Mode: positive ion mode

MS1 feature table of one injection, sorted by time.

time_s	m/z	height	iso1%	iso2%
787	391.279	3.4e1	-	-
788	140.993	8.8e1	-	-
788	634.436	4.6e1	-	-
788	639.394	2.7e1	-	-
788	142.989	3.9e1	-	-
788	313.909	2.5e1	-	-
789	114.957	3.2e1	-	-
789	102.506	2.8e1	-	-
789	591.420	2.5e1	-	-
789	464.297	2.3e1	-	-
790	261.219	4.9e1	-	-
790	595.374	2.8e1	-	-
790	297.083	2.7e1	-	-
790	547.397	2.4e1	-	-
790	590.425	4.5e1	-	-
790	486.368	3.3e1	-	-
790	335.149	2.8e1	-	-
790	102.508	2.2e1	-	-
791	335.252	4.7e1	-	-
791	156.988	2.2e1	-	-
792	354.268	9.4e1	-	-
792	546.397	5.7e1	-	-
792	309.201	2.7e1	-	-
792	508.331	2.4e1	-	-
792	463.302	5.7e1	-	-
792	551.352	5.0e1	-	-
793	139.985	5.9e1	-	-
793	187.922	2.3e1	-	-
793	284.904	3.3e1	-	-
793	108.514	2.5e1	-	-
793	633.406	2.2e1	-	-
794	590.416	3.5e1	-	-
794	229.140	2.2e1	-	-
795	140.951	2.8e1	-	-
795	639.287	5.7e1	-	-
795	502.367	4.4e1	44	-
796	183.963	2.3e1	-	-
796	671.257	2.4e1	-	-
797	640.287	3.9e1	-	-
798	141.982	4.4e1	-	-
798	393.273	2.5e1	-	-
798	613.466	2.3e1	-	-
799	689.283	3.5e1	-	-
800	657.283	7.3e1	-	-
800	284.904	3.6e1	-	-
800	634.413	3.2e1	-	-
800	144.981	2.5e1	-	-
801	335.254	3.0e1	-	-
801	633.413	4.8e1	-	-
801	108.906	2.4e1	-	-
802	354.268	7.3e1	-	-
802	689.272	2.6e1	-	-
802	183.962	2.4e1	-	-
802	142.991	3.0e1	-	-
803	671.275	2.7e1	-	-
803	335.149	2.5e1	-	-
804	732.552	4.9e1	-	-
804	140.990	7.3e1	-	-
804	617.414	3.2e1	-	-
804	381.243	2.5e1	-	-
805	657.292	6.4e1	-	-
806	655.274	6.0e1	-	-
807	640.282	4.9e1	27	-
807	689.288	3.6e1	-	-
807	141.985	2.9e1	-	-
807	615.413	4.2e1	-	-
807	391.278	3.2e1	-	-
808	633.408	6.7e1	-	-
808	655.270	5.4e1	-	-
808	732.561	4.5e1	-	-
808	142.989	3.5e1	-	-
808	244.886	2.4e1	-	-
808	106.907	2.3e1	-	-
809	140.995	7.2e1	-	-
809	600.427	4.2e1	-	-
809	137.962	2.7e1	-	-
809	111.118	2.3e1	-	-
809	634.414	3.3e1	-	-
809	103.959	2.2e1	-	-
810	656.273	3.5e1	-	-
810	114.957	3.5e1	-	-
810	391.275	3.4e1	-	-
810	658.279	2.7e1	-	-
810	392.268	3.9e1	-	-
811	140.990	8.8e1	-	-
811	425.215	3.2e1	-	-
811	391.281	3.0e1	-	-
811	112.518	2.6e1	-	-
811	144.980	2.6e1	-	-
811	141.979	3.9e1	-	-
811	403.236	2.3e1	-	-
812	139.987	7.1e1	-	-
812	662.433	3.5e1	-	-
812	638.267	2.7e1	-	-
812	662.442	2.8e1	62	-
812	631.390	2.3e1	-	-
813	599.408	3.6e1	-	-
814	634.404	3.3e1	-	-
814	183.958	2.7e1	-	-
814	114.956	2.5e1	-	-
